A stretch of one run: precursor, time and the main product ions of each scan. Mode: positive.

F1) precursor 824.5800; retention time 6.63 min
"mz","INTENSITY (%)"
"163.106","33"
"184.072","100"
"219.094","32"
"262.246","32"
"305.237","53"
"313.252","30"
"315.217","32"
"332.173","33"
"379.128","32"
"400.235","33"
"457.681","32"
"465.183","32"
"472.168","36"
"545.239","30"
"556.361","33"
"561.786","30"
"742.259","55"
"812.702","34"

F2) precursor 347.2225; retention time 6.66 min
"mz","INTENSITY (%)"
"107.047","5"
"131.082","5"
"153.066","6"
"161.096","5"
"176.994","6"
"219.918","5"
"287.168","5"
"295.887","5"
"308.040","4"
"326.202","5"
"327.270","4"
"331.232","6"
"342.272","5"
"344.234","4"
"345.117","5"
"345.158","5"
"345.200","7"
"347.219","100"

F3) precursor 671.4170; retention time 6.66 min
"mz","INTENSITY (%)"
"149.074","8"
"165.093","9"
"396.919","8"
"409.197","9"
"415.112","7"
"415.141","7"
"437.252","7"
"449.176","8"
"488.376","9"
"504.249","7"
"530.288","7"
"600.311","7"
"607.456","12"
"633.988","7"
"649.932","9"
"667.395","9"
"669.421","17"
"671.412","100"

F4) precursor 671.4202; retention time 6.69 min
"mz","INTENSITY (%)"
"184.073","16"
"210.113","11"
"234.130","9"
"236.159","19"
"248.141","10"
"266.963","11"
"315.182","10"
"337.104","10"
"337.232","11"
"347.216","23"
"384.152","10"
"399.182","10"
"427.238","11"
"591.527","10"
"654.374","11"
"658.428","9"
"668.409","16"
"671.414","100"

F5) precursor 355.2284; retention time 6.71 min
"mz","INTENSITY (%)"
"131.121","1"
"132.089","2"
"142.072","2"
"255.206","2"
"269.881","2"
"277.709","2"
"279.190","2"
"288.916","2"
"299.678","2"
"305.216","2"
"307.261","1"
"340.683","2"
"341.256","1"
"348.214","2"
"353.116","3"
"353.209","13"
"353.261","4"
"355.223","100"

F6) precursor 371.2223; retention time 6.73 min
"mz","INTENSITY (%)"
"164.081","14"
"167.070","12"
"203.102","14"
"204.108","12"
"243.134","61"
"283.164","12"
"283.272","9"
"284.174","100"
"285.178","12"
"301.176","16"
"302.174","9"
"324.177","17"
"325.176","22"
"326.177","9"
"340.171","8"
"353.160","10"
"353.203","10"
"369.204","10"

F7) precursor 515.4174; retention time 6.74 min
"mz","INTENSITY (%)"
"104.106","14"
"109.059","15"
"130.079","14"
"184.073","12"
"199.020","12"
"233.065","12"
"236.151","12"
"297.131","11"
"307.118","13"
"410.651","12"
"433.754","13"
"480.325","11"
"483.308","14"
"499.312","12"
"512.395","47"
"512.856","14"
"513.397","30"
"515.410","100"

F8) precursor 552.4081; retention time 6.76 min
"mz","INTENSITY (%)"
"104.108","11"
"107.096","3"
"109.099","3"
"124.998","5"
"138.091","3"
"166.060","6"
"184.073","73"
"185.077","5"
"258.109","3"
"355.229","4"
"370.339","4"
"431.284","3"
"481.259","3"
"533.395","3"
"534.387","3"
"535.391","4"
"550.382","23"
"552.403","100"

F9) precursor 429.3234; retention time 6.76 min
"mz","INTENSITY (%)"
"114.056","7"
"183.104","7"
"184.072","14"
"226.950","7"
"265.087","7"
"273.076","7"
"278.097","7"
"289.151","8"
"295.195","7"
"300.889","7"
"338.314","7"
"389.177","8"
"407.701","8"
"412.295","7"
"420.784","7"
"426.256","32"
"427.264","10"
"429.318","100"

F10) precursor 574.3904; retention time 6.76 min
"mz","INTENSITY (%)"
"104.105","75"
"146.986","54"
"225.098","26"
"254.911","30"
"293.158","30"
"314.921","30"
"334.189","27"
"358.921","28"
"367.310","27"
"369.336","54"
"475.388","29"
"505.000","27"
"513.298","46"
"515.316","100"
"516.323","48"
"518.375","32"
"572.378","43"
"572.421","78"

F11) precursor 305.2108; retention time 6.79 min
"mz","INTENSITY (%)"
"93.068","6"
"104.104","8"
"135.121","7"
"151.113","6"
"161.130","6"
"177.121","7"
"178.948","8"
"181.109","7"
"184.071","7"
"210.099","10"
"219.175","10"
"239.176","7"
"247.884","8"
"267.204","6"
"275.170","9"
"275.201","14"
"303.196","10"
"305.208","100"

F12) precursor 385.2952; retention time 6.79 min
"mz","INTENSITY (%)"
"114.126","4"
"144.005","4"
"159.078","5"
"188.120","4"
"195.121","6"
"199.220","4"
"209.012","4"
"236.077","4"
"275.180","5"
"303.187","4"
"327.030","4"
"328.078","5"
"343.245","5"
"345.650","5"
"364.680","5"
"368.315","4"
"369.207","5"
"385.291","100"

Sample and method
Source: Cyanobacteria
Acquired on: maXis
Preparation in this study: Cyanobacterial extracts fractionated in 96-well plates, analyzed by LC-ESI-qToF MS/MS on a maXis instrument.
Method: LC-ESI-qToF MS/MS, maXis
Study: Cyanobacteria
